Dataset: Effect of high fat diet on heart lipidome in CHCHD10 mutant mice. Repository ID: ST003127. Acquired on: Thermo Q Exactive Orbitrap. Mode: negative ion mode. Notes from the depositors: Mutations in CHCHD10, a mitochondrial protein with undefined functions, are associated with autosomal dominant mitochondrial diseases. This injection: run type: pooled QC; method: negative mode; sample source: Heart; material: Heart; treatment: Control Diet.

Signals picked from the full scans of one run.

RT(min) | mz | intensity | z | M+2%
8.84 | 578.3483 | 4.2e5 | 1 | -
8.84 | 299.2592 | 3.5e5 | 1 | -
8.84 | 551.3294 | 3.1e5 | 1 | 33
8.84 | 561.3581 | 1.4e5 | 1 | -
8.84 | 995.1929 | 1.3e5 | 1 | 16
8.84 | 1012.1831 | 1.0e5 | 1 | -
8.85 | 515.3524 | 1.3e5 | - | -
8.89 | 994.4919 | 8.0e4 | - | -
8.93 | 971.5065 | 6.3e5 | 1 | 19
8.95 | 993.4886 | 1.4e5 | - | -
8.95 | 525.3798 | 1.3e5 | 1 | -
8.97 | 577.3452 | 3.4e5 | - | -
8.97 | 797.1135 | 2.6e5 | 1 | 109
8.97 | 579.3411 | 1.3e5 | 1 | 14
8.98 | 825.1085 | 8.7e5 | 1 | 25
8.98 | 604.3643 | 7.9e5 | 1 | 7
8.98 | 587.3741 | 3.8e5 | 1 | 7
8.98 | 842.0985 | 3.5e5 | 1 | 30
8.98 | 541.3684 | 2.2e5 | 1 | -
8.98 | 701.3516 | 1.9e5 | 1 | 20
8.98 | 815.0800 | 1.1e5 | 1 | 50
9.04 | 325.2750 | 2.2e5 | - | -
9.06 | 399.3230 | 1.0e5 | 1 | -
9.11 | 897.4910 | 1.3e5 | 1 | -
9.12 | 330.2522 | 1.6e5 | 1 | -
9.13 | 448.1481 | 1.6e5 | 1 | -
9.14 | 429.1741 | 9.2e4 | - | -
9.14 | 329.2488 | 6.4e5 | - | -
9.17 | 649.3664 | 1.0e5 | - | -
9.18 | 596.3938 | 5.4e5 | 1 | 7
9.22 | 945.4882 | 3.0e5 | 1 | -
9.28 | 947.5035 | 1.3e5 | - | -
9.28 | 468.3014 | 9.7e4 | - | -
9.29 | 550.2823 | 7.6e5 | 1 | 4
9.29 | 424.1478 | 1.7e5 | - | -
9.29 | 305.2486 | 1.2e5 | 1 | -
9.29 | 630.3796 | 1.2e5 | 1 | -
9.29 | 618.2713 | 8.7e4 | 1 | -
9.30 | 549.2659 | 9.3e4 | - | -
9.30 | 533.2918 | 7.4e5 | 1 | 4
9.30 | 601.2794 | 2.3e5 | 1 | 11
9.30 | 563.2823 | 1.1e5 | - | -
9.30 | 595.2625 | 9.1e4 | 1 | -
9.30 | 405.1738 | 9.0e4 | - | -
9.30 | 953.5982 | 8.2e4 | 1 | -
9.31 | 299.2591 | 8.0e4 | - | -
9.32 | 585.2639 | 8.9e4 | - | -
9.32 | 523.2628 | 1.3e5 | - | -
9.39 | 897.4910 | 1.8e5 | - | -
9.40 | 898.4947 | 9.0e4 | 1 | -
9.49 | 945.4882 | 6.1e5 | 1 | -
9.49 | 1030.4653 | 9.8e4 | 1 | 18
9.51 | 1013.4760 | 1.4e5 | - | -
9.51 | 961.4622 | 8.3e4 | 1 | 27
9.51 | 947.4963 | 1.2e5 | - | -
9.52 | 1043.4649 | 8.0e4 | 1 | -
9.57 | 737.5234 | 3.5e5 | - | -
9.59 | 736.5200 | 7.0e5 | - | -
9.59 | 738.5259 | 9.4e4 | 1 | -
9.61 | 508.3409 | 1.8e5 | - | -
9.67 | 949.5225 | 1.7e5 | 1 | -
9.78 | 677.3974 | 2.1e5 | - | -
9.80 | 468.3233 | 1.1e5 | 1 | -
9.80 | 651.3817 | 1.9e5 | - | -
9.80 | 961.4620 | 1.4e5 | - | -
9.80 | 678.4006 | 8.3e4 | - | -
9.80 | 1007.4582 | 8.0e4 | 1 | 27
9.80 | 947.4944 | 1.7e5 | - | -
9.80 | 1014.4790 | 1.1e5 | 1 | -
9.81 | 467.3200 | 3.5e5 | - | -
9.82 | 1013.4757 | 2.0e5 | - | -
9.82 | 1043.4643 | 1.1e5 | 1 | -
9.83 | 946.4913 | 5.2e5 | - | -
9.84 | 479.3200 | 2.1e5 | 1 | -
9.84 | 1030.4649 | 1.4e5 | - | -
9.84 | 305.2486 | 1.4e5 | 1 | -
9.87 | 450.1635 | 1.5e5 | - | -
9.88 | 431.1896 | 8.5e4 | 1 | -
9.88 | 331.2644 | 1.7e5 | 1 | -
9.88 | 973.5219 | 1.1e5 | 1 | -
9.89 | 446.3311 | 9.2e4 | 1 | -
9.97 | 949.5226 | 2.4e5 | - | -
9.99 | 950.5259 | 1.3e5 | 1 | -
10.12 | 867.5599 | 9.4e4 | 1 | -
10.14 | 866.5563 | 1.8e5 | - | -
10.16 | 604.3644 | 1.1e5 | - | -
10.17 | 400.1565 | 9.0e4 | 1 | -
10.18 | 356.1662 | 8.0e4 | - | -
10.18 | 630.3800 | 1.7e5 | - | -
10.19 | 355.1584 | 6.5e5 | 1 | -
10.19 | 603.3610 | 1.1e5 | - | -
10.19 | 341.2698 | 9.7e4 | - | -
10.19 | 358.1618 | 8.7e4 | - | -
10.20 | 374.1322 | 5.7e5 | 1 | 34
10.20 | 594.3962 | 2.8e5 | 1 | 13
10.20 | 610.3906 | 1.7e5 | 1 | -
10.20 | 430.1135 | 1.2e5 | - | -
10.20 | 431.1123 | 1.2e5 | - | -
10.20 | 432.1140 | 8.7e4 | - | -
10.20 | 339.2098 | 8.0e4 | - | -
10.21 | 255.2331 | 2.3e5 | - | -
10.21 | 433.1130 | 1.7e5 | 1 | -
10.21 | 427.1143 | 1.2e5 | - | -
10.22 | 442.1666 | 1.5e5 | 1 | -
10.22 | 384.1612 | 8.6e4 | - | -
10.22 | 1023.2244 | 1.1e5 | - | -
10.24 | 510.1540 | 9.4e4 | - | -
10.30 | 620.4116 | 9.7e4 | 1 | -
10.34 | 949.5218 | 1.5e5 | - | -
10.35 | 634.8816 | 9.8e4 | - | -
10.36 | 647.4300 | 2.3e5 | 1 | -
10.36 | 729.1785 | 1.8e5 | 1 | 50
10.36 | 254.0647 | 1.3e5 | - | -
10.36 | 340.2030 | 9.5e4 | - | -
10.37 | 366.2264 | 1.5e5 | - | -
10.37 | 443.1337 | 1.5e5 | 1 | -
10.37 | 818.5569 | 1.3e5 | - | -
10.37 | 236.1054 | 9.9e4 | - | -
10.37 | 249.9782 | 8.6e4 | - | -
10.38 | 325.1843 | 6.7e5 | 1 | 6
10.38 | 662.4223 | 3.5e5 | 1 | 15
10.38 | 457.1282 | 3.0e5 | - | -
10.38 | 458.1299 | 2.2e5 | - | -
10.38 | 455.1283 | 1.5e5 | - | -
10.38 | 265.1480 | 1.4e5 | 1 | -
10.38 | 440.1343 | 9.4e4 | - | -
10.38 | 441.1331 | 9.0e4 | - | -
10.39 | 311.1687 | 7.2e5 | 1 | -
10.39 | 459.1288 | 4.1e5 | 1 | 40
10.39 | 231.9316 | 3.4e5 | - | -
10.39 | 402.1443 | 2.8e5 | 1 | -
10.39 | 453.1303 | 2.4e5 | - | -
10.39 | 297.1529 | 2.3e5 | 1 | -
10.39 | 442.0902 | 1.9e5 | 1 | 90
10.39 | 365.2251 | 1.7e5 | - | -
10.39 | 426.1717 | 1.6e5 | - | -
10.39 | 423.3271 | 8.1e4 | 1 | -
10.39 | 437.1350 | 8.0e4 | - | -
10.40 | 468.1820 | 3.3e5 | 1 | -
10.40 | 456.1294 | 2.9e5 | - | -
10.40 | 429.1790 | 1.0e5 | 1 | 36
10.40 | 473.2826 | 8.1e4 | - | -
10.41 | 646.4272 | 4.7e5 | - | -
10.41 | 339.1998 | 4.5e5 | - | -
10.41 | 536.1694 | 1.4e5 | 1 | -
10.42 | 400.1476 | 8.6e5 | 1 | -
10.43 | 293.1760 | 3.5e5 | - | -
10.43 | 410.1768 | 9.6e4 | 1 | -
10.45 | 518.3615 | 1.4e5 | - | -
10.46 | 493.3502 | 2.4e5 | 1 | -
10.47 | 560.3335 | 1.3e5 | 1 | -
10.47 | 384.1771 | 9.1e4 | - | -
10.48 | 492.3461 | 8.4e5 | - | -
10.49 | 925.5220 | 4.3e5 | - | -
10.51 | 635.4110 | 1.5e5 | 1 | -
10.52 | 926.5256 | 2.1e5 | - | -
10.52 | 947.5038 | 1.1e5 | - | -
10.60 | 842.5560 | 1.1e5 | 1 | -
10.65 | 865.5034 | 7.1e5 | 1 | 18
10.66 | 971.5065 | 2.4e5 | 1 | -
10.66 | 778.5037 | 8.4e4 | - | -
10.79 | 804.5193 | 1.3e5 | - | -
10.86 | 925.5223 | 5.8e5 | 1 | -
10.87 | 947.5040 | 1.5e5 | 1 | -
10.87 | 579.3608 | 9.5e4 | - | -
10.88 | 927.5288 | 9.8e4 | - | -
10.88 | 589.3897 | 1.0e5 | 1 | -
10.89 | 632.3955 | 3.9e5 | - | -
10.89 | 606.3799 | 2.6e5 | 1 | -
10.90 | 569.3996 | 1.0e5 | 1 | -
10.91 | 605.3767 | 1.7e5 | - | -
10.91 | 633.3982 | 1.3e5 | 1 | -
10.91 | 729.3830 | 8.3e4 | 1 | -
10.92 | 615.4053 | 1.8e5 | - | -
11.10 | 841.5035 | 3.6e5 | 1 | -
11.13 | 911.4616 | 1.3e5 | 2 | -
11.20 | 806.5349 | 9.1e4 | - | -
11.25 | 624.4251 | 1.1e5 | 1 | -
11.26 | 673.3940 | 8.8e4 | 1 | -
11.26 | 605.4065 | 5.8e5 | - | -
11.26 | 590.4465 | 1.2e5 | - | -
11.26 | 867.5197 | 8.8e4 | - | -
11.27 | 926.5258 | 1.1e5 | - | -
11.29 | 606.4099 | 2.2e5 | - | -
11.43 | 885.4905 | 9.1e4 | - | -
11.45 | 817.5033 | 8.1e5 | 1 | 15
11.45 | 945.4881 | 4.3e5 | - | -
11.46 | 1013.4759 | 1.0e5 | 1 | -
11.46 | 765.5543 | 1.1e5 | 1 | -
11.48 | 764.5507 | 2.2e5 | - | -
11.49 | 946.4916 | 2.3e5 | - | -
11.51 | 762.5084 | 1.0e5 | 1 | 16
11.61 | 602.4467 | 1.3e5 | 1 | -
11.74 | 560.4359 | 8.8e4 | 1 | -
11.82 | 743.4878 | 1.1e5 | 1 | -
11.85 | 899.5301 | 2.5e5 | 1 | -
11.94 | 868.5224 | 2.9e5 | - | -
11.94 | 794.5063 | 2.0e5 | 1 | 14
11.95 | 867.5188 | 5.2e5 | - | -
11.95 | 793.5031 | 3.7e5 | - | -
11.95 | 869.5259 | 9.3e4 | 1 | -
11.96 | 855.5016 | 6.5e5 | - | -
11.97 | 856.5048 | 2.1e5 | 1 | -
11.97 | 876.4802 | 1.7e5 | 1 | -
11.98 | 843.5191 | 1.3e5 | 1 | -
11.99 | 672.4497 | 8.2e4 | 1 | -
12.01 | 606.4681 | 9.0e4 | - | -
12.02 | 949.5217 | 1.8e5 | 1 | -
12.10 | 894.5874 | 1.2e5 | 1 | -
12.16 | 880.5145 | 1.8e5 | 1 | 26
12.22 | 905.5198 | 1.5e5 | 1 | -
12.28 | 769.5033 | 6.9e5 | 1 | 13
12.44 | 843.5190 | 2.1e5 | 1 | 19
12.47 | 574.4513 | 2.8e5 | - | -
12.51 | 575.4546 | 9.7e4 | - | -
12.52 | 920.4679 | 1.0e5 | - | -
12.55 | 852.4804 | 2.6e5 | 1 | -
12.56 | 915.4789 | 1.1e5 | - | -
12.56 | 937.4577 | 9.1e4 | 1 | 23
12.61 | 870.5382 | 9.4e4 | 1 | -
12.63 | 874.5533 | 1.3e5 | 1 | -
12.63 | 872.5453 | 8.0e5 | - | -
12.63 | 869.5344 | 1.8e5 | - | -
12.64 | 941.5356 | 8.0e4 | - | -
12.66 | 873.5487 | 4.5e5 | - | -
12.66 | 940.5328 | 1.2e5 | - | -
12.68 | 459.1438 | 1.0e5 | - | -
12.69 | 383.1896 | 3.1e5 | 1 | 3
12.69 | 404.1600 | 1.3e5 | - | -
12.70 | 403.1658 | 1.1e5 | - | -
12.71 | 882.5224 | 8.4e5 | 1 | 7
12.71 | 650.4585 | 8.1e4 | 1 | -
12.71 | 950.5097 | 1.0e5 | 1 | -
12.72 | 402.1633 | 4.0e5 | - | -
12.72 | 470.1976 | 1.1e5 | 1 | -
12.72 | 455.1457 | 9.2e4 | 1 | -
12.73 | 461.1445 | 1.3e5 | - | -
12.75 | 870.5872 | 1.3e5 | - | -
12.75 | 618.4773 | 5.6e5 | 1 | -
12.75 | 817.5031 | 3.4e5 | 1 | -
12.75 | 283.2642 | 2.1e5 | - | -
12.75 | 856.5125 | 2.1e5 | - | -
12.75 | 949.5068 | 1.9e5 | - | -
12.78 | 806.5345 | 2.1e5 | - | -
12.80 | 807.5380 | 1.1e5 | - | -
12.82 | 574.4511 | 5.0e5 | 1 | -
12.83 | 855.5036 | 1.2e5 | - | -
12.83 | 793.5028 | 8.1e4 | - | -
12.84 | 1370.7794 | 3.9e5 | 1 | 38
12.84 | 796.5214 | 1.0e5 | - | -
12.87 | 795.5187 | 1.7e5 | - | -
12.97 | 806.4985 | 3.9e5 | 1 | 17
13.00 | 804.5189 | 8.9e4 | - | -
13.05 | 990.5482 | 2.9e5 | 1 | 22
13.05 | 939.5509 | 1.8e5 | 1 | -
13.05 | 912.5322 | 9.4e4 | - | -
13.07 | 820.5220 | 6.5e5 | 1 | -
13.08 | 887.5062 | 1.4e5 | 1 | 13
13.09 | 1058.5359 | 8.8e4 | - | -
13.09 | 717.4715 | 1.5e5 | 1 | -
13.10 | 926.5249 | 2.1e5 | - | -
13.11 | 857.5188 | 7.7e5 | 1 | 18
13.12 | 947.5038 | 9.8e4 | 1 | -
13.13 | 925.5213 | 4.1e5 | - | -
13.13 | 618.4773 | 2.3e5 | - | -
13.16 | 619.4808 | 8.5e4 | - | -
13.18 | 1168.7044 | 2.6e5 | 1 | -
13.20 | 1167.7011 | 3.9e5 | - | -
13.21 | 574.4511 | 1.5e5 | - | -
13.21 | 898.5610 | 9.1e4 | - | -
13.22 | 798.5296 | 1.5e5 | - | -
13.22 | 660.4268 | 9.7e4 | 1 | -
13.24 | 917.5361 | 1.2e5 | - | -
13.25 | 908.5389 | 9.5e4 | 1 | -
13.26 | 916.5326 | 1.9e5 | - | -
13.26 | 634.4108 | 1.0e5 | - | -
13.27 | 907.5362 | 1.6e5 | - | -
13.27 | 1219.6924 | 9.1e4 | 1 | 25
13.28 | 1151.7060 | 5.2e5 | - | -
13.28 | 865.5356 | 1.1e5 | - | -
13.29 | 1153.7125 | 1.5e5 | 1 | -
13.31 | 1152.7094 | 3.4e5 | - | -
13.31 | 743.4874 | 3.0e5 | 1 | -
13.32 | 793.5029 | 1.3e5 | - | -
13.32 | 870.5340 | 9.7e4 | - | -
13.33 | 761.5456 | 9.8e4 | 1 | 20
13.36 | 869.5306 | 1.5e5 | - | -
13.36 | 645.5102 | 1.1e5 | - | -
13.37 | 852.4803 | 2.1e5 | - | -
13.38 | 917.9811 | 4.2e5 | - | -
13.39 | 917.4796 | 4.5e5 | 1 | -
13.39 | 853.4837 | 1.2e5 | - | -
13.39 | 869.4701 | 9.6e4 | - | -
13.39 | 920.4667 | 8.5e4 | - | -
13.40 | 918.9840 | 1.1e5 | - | -
13.42 | 845.5348 | 1.2e5 | - | -
13.42 | 782.5348 | 1.1e5 | - | -
13.43 | 856.5138 | 2.3e5 | - | -
13.43 | 874.5602 | 1.1e5 | 1 | -
13.50 | 746.5063 | 1.1e5 | 1 | -
13.51 | 958.5043 | 1.3e5 | - | -
13.53 | 839.5194 | 2.7e5 | - | -
13.53 | 907.5014 | 9.0e4 | - | -
13.53 | 890.5167 | 4.4e5 | 1 | -
13.53 | 812.5018 | 1.3e5 | 1 | 45
13.57 | 832.5134 | 1.4e5 | 1 | -
13.58 | 1178.7249 | 9.2e4 | - | -
13.61 | 1177.7212 | 1.5e5 | - | -
13.62 | 863.5061 | 8.4e4 | - | -
13.62 | 795.5185 | 6.4e5 | 1 | 22
13.62 | 916.5521 | 1.1e5 | - | -
13.63 | 892.5319 | 2.3e5 | - | -
13.63 | 1474.8270 | 1.9e5 | - | -
13.64 | 652.4560 | 1.8e5 | - | -
13.66 | 966.5474 | 5.0e5 | - | -
13.66 | 930.9883 | 1.0e5 | - | -
13.67 | 915.5506 | 3.2e5 | - | -
13.67 | 888.5320 | 1.9e5 | - | -
13.67 | 1034.5351 | 1.6e5 | - | -
13.67 | 1475.8297 | 1.5e5 | - | -
13.67 | 841.5353 | 1.4e5 | - | -
13.67 | 893.5351 | 1.1e5 | - | -
13.67 | 956.5179 | 8.3e4 | 1 | -
13.67 | 904.5111 | 1.2e5 | 1 | -
13.68 | 967.5507 | 3.2e5 | 1 | -
13.68 | 983.5359 | 1.1e5 | - | -
13.68 | 885.5370 | 9.3e4 | - | -
13.69 | 889.5353 | 1.1e5 | - | -
13.70 | 826.5517 | 2.2e5 | - | -
13.71 | 960.5181 | 9.1e4 | - | -
13.72 | 884.5330 | 4.0e5 | - | -
13.72 | 1035.5394 | 9.0e4 | - | -
13.73 | 969.5322 | 8.6e4 | - | -
13.73 | 902.5477 | 5.6e5 | 1 | 11
13.73 | 900.5153 | 1.2e5 | - | -
13.74 | 934.5250 | 9.6e4 | - | -
13.77 | 916.5311 | 7.7e5 | - | -
13.77 | 745.5029 | 2.3e5 | - | -
13.77 | 918.5390 | 1.4e5 | - | -
13.77 | 821.5345 | 1.2e5 | - | -
13.77 | 978.5017 | 1.2e5 | - | -
13.77 | 867.5413 | 8.4e4 | - | -
13.78 | 949.5055 | 5.6e5 | 1 | 21
13.78 | 231.9314 | 2.8e5 | - | -
13.78 | 837.4889 | 1.7e5 | - | -
13.78 | 1017.4928 | 1.6e5 | - | -
13.78 | 984.5186 | 2.4e5 | - | -
13.78 | 1011.4759 | 8.4e4 | 1 | -
13.79 | 1046.4904 | 1.0e5 | 1 | -
13.79 | 854.4801 | 9.7e4 | - | -
13.79 | 790.5376 | 9.0e4 | - | -
13.79 | 1052.5088 | 8.3e4 | - | -
13.80 | 917.5349 | 4.5e5 | - | -
13.80 | 939.4778 | 8.9e4 | 1 | -
13.80 | 966.4945 | 2.4e5 | 1 | 45
13.80 | 1018.4965 | 1.1e5 | - | -
13.83 | 836.5127 | 1.4e5 | - | -
13.83 | 721.5410 | 9.3e4 | - | -
13.85 | 834.5079 | 7.7e5 | - | -
13.85 | 743.4888 | 1.9e5 | - | -
13.85 | 1566.9645 | 8.4e4 | - | -
13.86 | 719.5345 | 7.8e5 | 1 | -
13.86 | 722.4980 | 1.8e5 | 1 | -
13.86 | 835.5113 | 4.2e5 | - | -
13.86 | 925.5793 | 2.3e5 | - | -
13.86 | 902.4958 | 1.0e5 | - | -
13.87 | 787.5229 | 1.3e5 | - | -
13.88 | 924.5759 | 3.2e5 | - | -
13.88 | 744.4917 | 1.0e5 | - | -
13.89 | 788.5231 | 1.5e5 | - | -
13.90 | 975.5239 | 1.8e5 | - | -
13.91 | 910.5449 | 8.8e4 | - | -
13.91 | 906.5061 | 1.0e5 | - | -
13.93 | 838.5183 | 2.4e5 | - | -
13.93 | 976.5279 | 1.0e5 | 1 | -
13.94 | 985.5246 | 1.4e5 | - | -
13.94 | 909.5417 | 3.3e5 | - | -
13.94 | 1177.7206 | 9.0e4 | - | -
13.94 | 992.5112 | 8.2e4 | - | -
13.99 | 840.5122 | 1.6e5 | - | -
13.99 | 856.4956 | 1.0e5 | - | -
14.01 | 810.5077 | 1.8e5 | 1 | 18
14.02 | 806.5332 | 8.1e4 | 1 | -
14.03 | 588.4665 | 6.8e5 | 1 | 7
14.04 | 760.4923 | 4.6e5 | 1 | 16
14.05 | 723.4609 | 1.4e5 | 1 | -
14.05 | 877.5415 | 8.3e4 | - | -
14.09 | 748.5129 | 2.0e5 | - | -
14.09 | 896.4681 | 1.1e5 | - | -
14.09 | 871.5498 | 8.8e4 | - | -
14.10 | 828.4803 | 2.7e5 | 1 | -
14.10 | 891.4773 | 1.0e5 | - | -
14.11 | 271.0546 | 1.0e5 | - | -
14.12 | 813.5376 | 1.7e5 | - | -
14.12 | 749.5167 | 1.2e5 | - | -
14.12 | 762.5397 | 9.0e4 | - | -
14.13 | 1078.5231 | 1.9e5 | - | -
14.13 | 1000.5032 | 1.2e5 | - | -
14.13 | 239.0590 | 9.7e4 | - | -
14.13 | 1028.5267 | 8.5e4 | - | -
